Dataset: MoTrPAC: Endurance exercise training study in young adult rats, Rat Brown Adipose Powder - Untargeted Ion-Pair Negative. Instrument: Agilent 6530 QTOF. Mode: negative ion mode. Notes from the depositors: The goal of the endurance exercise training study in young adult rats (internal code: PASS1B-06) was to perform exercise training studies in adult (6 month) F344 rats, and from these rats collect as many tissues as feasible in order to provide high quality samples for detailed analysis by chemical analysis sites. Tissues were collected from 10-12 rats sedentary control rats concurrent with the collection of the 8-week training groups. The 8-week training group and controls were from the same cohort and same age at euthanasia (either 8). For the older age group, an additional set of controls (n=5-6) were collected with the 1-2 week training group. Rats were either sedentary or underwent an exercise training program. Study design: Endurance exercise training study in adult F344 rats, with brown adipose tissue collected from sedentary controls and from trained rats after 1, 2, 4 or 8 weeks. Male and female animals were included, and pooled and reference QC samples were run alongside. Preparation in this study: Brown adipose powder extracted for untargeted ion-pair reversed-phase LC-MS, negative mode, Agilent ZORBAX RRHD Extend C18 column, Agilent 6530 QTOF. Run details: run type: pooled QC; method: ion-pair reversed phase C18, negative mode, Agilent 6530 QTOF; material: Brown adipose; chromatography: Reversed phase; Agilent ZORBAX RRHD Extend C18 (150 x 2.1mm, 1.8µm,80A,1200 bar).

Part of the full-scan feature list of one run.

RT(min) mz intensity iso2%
7.21 612.070 1.2e4 -
7.26 316.980 1.0e4 -
7.33 219.978 1.3e4 -
7.33 143.992 1.3e4 -
7.53 350.111 2.0e4 -
7.53 87.010 1.9e4 -
7.55 169.013 1.1e4 -
7.55 197.008 1.1e4 -
7.55 244.999 1.1e4 -
7.55 327.002 9.5e3 -
7.56 171.987 1.7e4 -
7.66 980.017 3.9e5 6
7.66 982.992 1.9e5 -
7.66 1051.946 5.9e4 -
7.66 1037.931 3.3e4 -
7.66 955.972 2.5e4 -
7.66 463.013 1.5e4 -
7.66 480.986 1.2e4 -
7.68 141.018 4.0e4 -
7.68 214.182 2.4e4 -
7.70 381.010 2.9e4 -
7.70 59.015 1.8e4 -
7.71 299.007 3.2e4 -
7.71 130.945 2.8e4 -
7.71 340.996 1.8e4 -
7.71 305.024 1.6e4 -
7.71 398.982 1.4e4 -
7.73 422.999 2.7e4 -
7.73 505.002 2.0e4 -
7.73 387.027 1.6e4 -
7.76 146.967 4.5e4 -
7.78 143.993 1.6e4 -
7.81 219.979 1.5e4 -
7.91 323.029 8.3e4 3
7.91 408.006 1.8e4 6
7.91 647.064 1.0e4 -
7.91 345.011 9.5e3 -
8.03 347.040 4.0e4 -
8.05 362.051 1.9e4 3
8.18 225.927 1.0e4 -
8.55 346.056 4.3e5 2
8.55 693.119 1.5e5 6
8.55 431.034 5.5e4 -
8.55 715.101 3.6e4 7
8.55 1040.182 2.9e4 12
8.55 428.059 2.9e4 4
8.55 445.982 2.9e4 6
8.55 361.075 2.3e4 -
8.55 409.051 2.1e4 -
8.55 1062.164 1.7e4 14
8.55 708.138 1.5e4 -
8.55 318.029 1.2e4 8
8.55 516.011 1.1e4 -
8.55 800.079 1.1e4 8
8.56 218.103 1.3e4 -
8.60 161.914 9.5e3 -
9.08 611.147 9.8e5 14
9.08 633.127 1.3e5 14
9.08 655.109 2.4e4 16
9.08 649.093 1.5e4 19
9.09 773.198 9.9e3 21
9.13 554.124 1.9e4 14
9.24 629.135 5.1e4 6
9.28 982.992 5.1e5 4
9.28 980.017 2.4e5 5
9.33 613.141 1.6e4 6
9.36 604.070 9.8e3 -
9.38 587.030 4.2e4 7
9.38 672.007 1.3e4 8
9.39 565.048 2.8e5 5
9.39 1131.102 1.2e4 17
9.41 606.076 7.7e5 5
9.41 628.057 9.8e4 6
9.41 1172.129 3.5e4 13
9.41 1194.111 2.8e4 14
9.41 691.052 9.9e3 6
9.43 713.034 2.5e4 7
9.43 798.012 1.0e4 11
9.66 558.064 5.2e4 5
9.68 643.042 1.0e4 -
9.81 742.069 1.4e4 9
9.84 96.961 1.0e4 -
9.88 664.117 3.1e4 7
9.94 426.023 9.6e4 3
9.94 511.000 2.1e4 5
9.94 853.052 9.6e3 10
9.94 532.982 9.5e3 -
10.54 146.966 3.3e4 -
10.56 408.130 3.4e5 -
10.56 345.135 1.5e5 -
10.56 691.276 7.4e4 12
10.56 61.989 5.7e4 -
10.56 445.060 4.9e4 10
10.56 430.112 4.5e4 -
10.56 427.138 2.1e4 -
10.56 515.090 1.8e4 -
10.56 713.258 1.7e4 10
10.56 600.067 1.3e4 11
10.56 798.236 1.1e4 18
10.57 316.921 9.7e3 -
10.59 486.876 1.5e4 -
10.61 410.145 1.7e4 -
10.61 656.831 1.1e4 -
10.61 347.150 9.7e3 -
10.62 741.809 1.0e4 -
10.64 571.854 1.5e4 -
10.64 225.927 1.0e4 -
10.66 579.027 1.2e4 7
10.74 784.150 1.4e4 9
10.87 505.989 1.1e4 -
10.96 982.991 5.0e5 4
10.96 980.016 2.3e5 4
11.21 100.934 1.0e4 -
11.22 327.197 5.9e4 -
11.22 130.944 4.9e4 -
11.22 132.924 1.9e4 -
11.22 115.921 1.2e4 -
11.27 61.989 9.5e5 -
11.27 326.194 4.1e5 -
11.27 124.984 2.8e5 -
11.34 59.015 1.4e4 -
11.36 401.899 1.3e4 -
11.36 656.831 1.2e4 -
11.37 486.876 1.9e4 4
11.39 316.921 1.7e4 -
11.54 372.215 1.8e4 5
11.54 366.266 1.2e4 -
11.56 360.240 1.5e4 -
11.69 212.979 1.5e4 -
11.79 201.023 1.0e4 -
11.84 402.297 3.0e4 5
11.84 399.322 2.5e4 5
11.84 339.302 1.2e4 -
12.12 219.978 1.9e4 -
12.12 222.952 1.1e4 -
12.14 225.927 2.9e4 -
12.14 217.003 2.5e4 4
12.14 299.007 1.0e4 -
12.14 381.010 9.8e3 15
12.14 374.993 9.5e3 12
12.35 210.151 9.9e3 -
12.47 414.261 1.1e4 -
12.65 982.992 3.8e5 3
12.65 980.017 1.6e5 5
13.10 143.108 1.1e4 -
13.14 251.096 9.6e3 -
13.17 293.176 3.0e4 -
13.19 356.171 4.0e4 -
13.45 514.284 3.9e4 10
13.47 473.218 3.6e4 -
13.47 558.328 2.2e4 -
13.47 599.261 1.1e4 -
13.52 316.921 1.1e4 -
13.60 447.135 1.2e4 -
13.65 542.334 6.7e4 -
13.65 539.359 3.8e4 -
13.65 448.174 1.5e4 -
13.67 996.741 1.2e4 -
13.68 277.181 7.6e4 -
13.75 486.876 1.8e4 -
13.75 537.343 1.1e4 -
13.78 542.334 1.1e6 7
13.78 539.360 6.5e5 7
13.78 1019.704 1.6e4 -
13.78 838.542 9.9e3 -
13.80 146.966 3.4e4 -
13.82 401.899 1.8e4 -
13.88 287.121 1.5e4 -
13.88 996.739 1.2e4 -
13.90 656.831 1.7e4 -
13.92 59.014 2.6e4 -
13.92 367.212 2.3e4 -
13.92 741.809 1.7e4 -
13.92 911.762 1.4e4 -
14.00 130.939 1.2e4 -
14.02 571.829 2.0e4 -
14.07 741.776 1.8e4 -
14.15 470.240 2.0e4 -
14.17 996.697 1.5e4 -
14.22 656.802 1.9e4 7
14.23 911.723 1.6e4 -
14.23 1081.671 1.3e4 -
14.23 1166.644 1.0e4 -
14.27 146.960 3.5e4 -
14.27 826.750 1.7e4 -
14.28 486.855 1.8e4 -
14.28 401.882 1.6e4 -
14.28 295.214 1.2e4 -
14.37 982.952 1.8e5 -
14.37 979.977 7.1e4 8
14.40 265.137 1.1e5 5
14.40 529.332 1.6e4 -
14.40 350.111 1.2e4 -
14.43 450.338 1.7e4 -
14.45 722.013 1.9e4 13
14.47 297.142 5.1e5 5
14.47 561.337 5.4e4 11
14.47 382.116 5.2e4 6
14.47 467.091 3.1e4 9
14.47 552.065 2.7e4 10
14.47 637.039 2.4e4 12
14.47 891.965 1.2e4 -
14.47 787.221 1.0e4 24
14.47 503.364 9.9e3 -
14.47 976.944 9.6e3 -
14.48 806.988 1.7e4 16
14.53 205.153 3.5e4 -
14.53 996.707 1.1e4 -
14.55 388.232 9.7e3 -
14.58 581.313 1.2e4 13
14.60 309.164 2.6e4 -
14.60 990.961 1.0e4 -
14.62 821.007 1.7e4 -
14.62 905.982 1.1e4 24
14.63 505.330 1.1e4 -
14.67 361.175 5.7e4 9
14.67 301.156 5.6e4 -
14.67 736.033 2.0e4 11
14.68 311.159 1.2e6 6
14.68 421.213 1.4e5 -
14.68 575.355 1.1e5 12
14.68 396.134 1.1e5 -
14.68 481.108 4.5e4 8
14.68 566.083 3.4e4 10
14.68 645.307 3.2e4 16
14.68 651.058 2.7e4 -
14.68 353.189 2.2e4 -
14.68 730.280 2.0e4 19
14.68 815.255 1.9e4 21
14.68 900.229 1.6e4 22
14.68 393.159 1.2e4 -
14.68 985.205 1.2e4 -
14.70 623.324 3.1e4 15
14.77 619.276 3.6e4 -
14.80 571.854 1.4e4 -
14.80 401.899 1.2e4 -
14.80 486.876 1.1e4 -
14.80 741.808 1.1e4 -
14.82 544.274 1.1e4 9
14.83 835.049 1.3e4 -
14.85 580.117 2.5e4 -
14.87 325.185 7.3e5 -
14.87 589.389 7.2e4 12
14.87 410.162 6.5e4 8
14.87 293.179 5.0e4 -
14.87 500.279 4.5e4 6
14.87 386.237 2.0e4 -
14.87 555.305 1.7e4 -
14.87 585.256 9.7e3 -
14.90 581.321 7.3e4 7
14.90 578.347 2.7e4 -
14.90 844.517 1.2e4 21
14.90 666.299 1.1e4 -
14.93 495.140 3.3e4 -
14.93 665.094 2.1e4 -
14.93 750.072 1.5e4 13
14.93 651.376 1.5e4 -
14.93 673.358 1.3e4 20
14.93 843.312 1.1e4 17
14.93 758.335 1.0e4 17
14.95 629.321 3.1e4 -
14.95 524.279 1.4e4 -
14.95 626.347 1.4e4 -
14.96 868.517 1.9e4 -
14.96 548.319 1.5e4 -
14.96 953.494 9.5e3 -
14.98 605.321 2.6e5 7
14.98 602.346 1.2e5 7
14.98 500.279 4.6e4 6
14.98 690.298 3.3e4 10
14.98 860.253 1.9e4 13
14.98 945.230 1.4e4 10
15.00 775.276 1.7e4 -
15.01 718.417 3.3e4 12
15.01 543.305 1.4e4 -
15.01 1124.652 1.3e4 23
15.03 476.278 3.5e4 6
15.05 581.321 4.4e5 6
15.05 578.346 2.1e5 7
15.05 666.298 5.3e4 8
15.05 1100.652 3.1e4 23
15.05 836.253 3.0e4 9
15.05 751.276 2.4e4 11
15.05 1185.628 1.7e4 20
15.05 1006.208 1.5e4 -
15.05 663.324 1.2e4 11
15.05 1091.186 9.7e3 -
15.06 362.237 2.6e4 -
15.06 921.230 2.0e4 9
15.06 858.532 9.8e3 18
15.08 339.200 1.6e5 6
15.08 251.202 1.8e4 -
15.08 603.404 1.3e4 -
15.10 698.287 1.9e5 10
15.10 695.312 1.5e5 9
15.10 337.205 1.8e4 -
15.10 424.178 1.5e4 -
15.10 433.236 1.2e4 -
15.11 307.195 9.7e3 -
15.13 595.385 1.8e4 10
15.13 631.336 1.0e4 -
15.15 557.321 2.1e5 6
15.15 554.346 9.5e4 7
15.15 642.298 3.2e4 9
15.15 727.276 2.6e4 -
15.15 812.253 2.4e4 -
15.15 897.231 1.5e4 11
15.15 982.207 1.1e4 -
15.16 522.284 1.4e4 -
15.18 388.253 3.3e4 7
15.18 381.232 1.3e4 -
15.20 656.832 1.0e4 -
15.23 301.218 1.1e5 4
15.23 607.336 3.1e4 7
15.23 527.338 2.2e4 -
15.23 524.319 2.1e4 -
15.23 604.362 1.2e4 -
15.23 486.876 1.1e4 -
15.25 583.337 4.4e4 -
15.25 580.363 2.0e4 -
15.25 478.294 1.4e4 -
15.25 255.233 1.4e4 -
15.25 386.195 1.0e4 -
15.26 544.328 2.4e4 -
15.30 277.218 6.5e5 3
15.30 772.550 1.2e5 13
15.30 452.279 3.9e4 3
15.30 362.195 3.7e4 -
15.30 359.221 3.3e4 -
15.30 555.440 1.9e4 -
15.30 577.424 1.3e4 -
15.31 557.323 9.7e5 6
15.31 554.348 7.3e5 6
15.31 1052.654 1.8e5 18
15.31 1137.631 5.1e4 21
15.31 1049.679 3.8e4 18
15.31 639.325 2.9e4 10
15.31 636.350 2.9e4 8
15.31 480.310 1.6e4 -
15.33 227.202 2.7e5 2
15.33 642.299 7.3e4 7
15.33 722.535 4.3e4 11
15.33 312.177 2.2e4 -
15.33 309.205 1.5e4 -
15.35 727.277 2.9e4 10
15.36 812.254 3.5e4 11
15.36 897.232 2.2e4 -
15.36 413.291 1.4e4 -
15.36 550.335 1.3e4 -
15.36 265.218 9.9e3 -
15.38 982.209 1.5e4 13
15.38 1067.186 1.1e4 -
15.41 478.294 4.4e4 -
15.41 1078.669 1.5e4 21
15.43 583.337 2.4e5 7
15.43 580.363 1.1e5 8
15.43 668.314 3.6e4 7
15.43 1104.684 9.8e3 20
15.45 838.269 2.7e4 10
15.45 774.565 2.1e4 -
15.45 753.292 2.0e4 11
15.45 923.247 1.8e4 11
15.45 748.550 1.2e4 15
15.45 1008.225 1.1e4 15
15.46 253.218 6.7e5 2
15.46 335.221 4.0e4 -
15.46 338.195 4.0e4 -
15.46 507.442 3.2e4 6
15.46 529.425 1.4e4 -
15.48 327.233 4.3e5 3
15.48 603.439 9.8e3 -
15.50 412.211 3.2e4 -
15.50 409.236 1.8e4 -
15.50 413.291 1.0e4 -
15.53 599.321 6.5e4 7
15.53 684.298 1.3e4 -
15.55 436.284 4.8e4 4
15.55 241.218 2.3e4 -
15.55 521.262 9.7e3 -
15.58 385.236 5.9e4 4
15.58 607.472 4.2e4 12
15.58 629.455 4.1e4 13
15.58 541.326 1.7e4 9
15.60 303.234 1.3e6 3
15.60 388.211 1.0e5 3
15.60 473.283 4.5e4 6
15.60 485.144 1.2e4 -
15.60 470.214 1.1e4 -
15.61 524.300 3.0e4 -
15.63 605.456 2.2e4 -
15.63 390.269 1.3e4 -
15.65 571.337 2.1e4 8
15.65 568.362 1.0e4 11
15.66 462.299 3.2e4 9
15.66 461.144 1.8e4 44
15.66 788.581 1.0e4 20
15.68 279.233 6.7e6 2
15.68 559.474 3.6e5 9
15.68 581.456 2.6e5 10
15.68 361.236 1.9e5 3
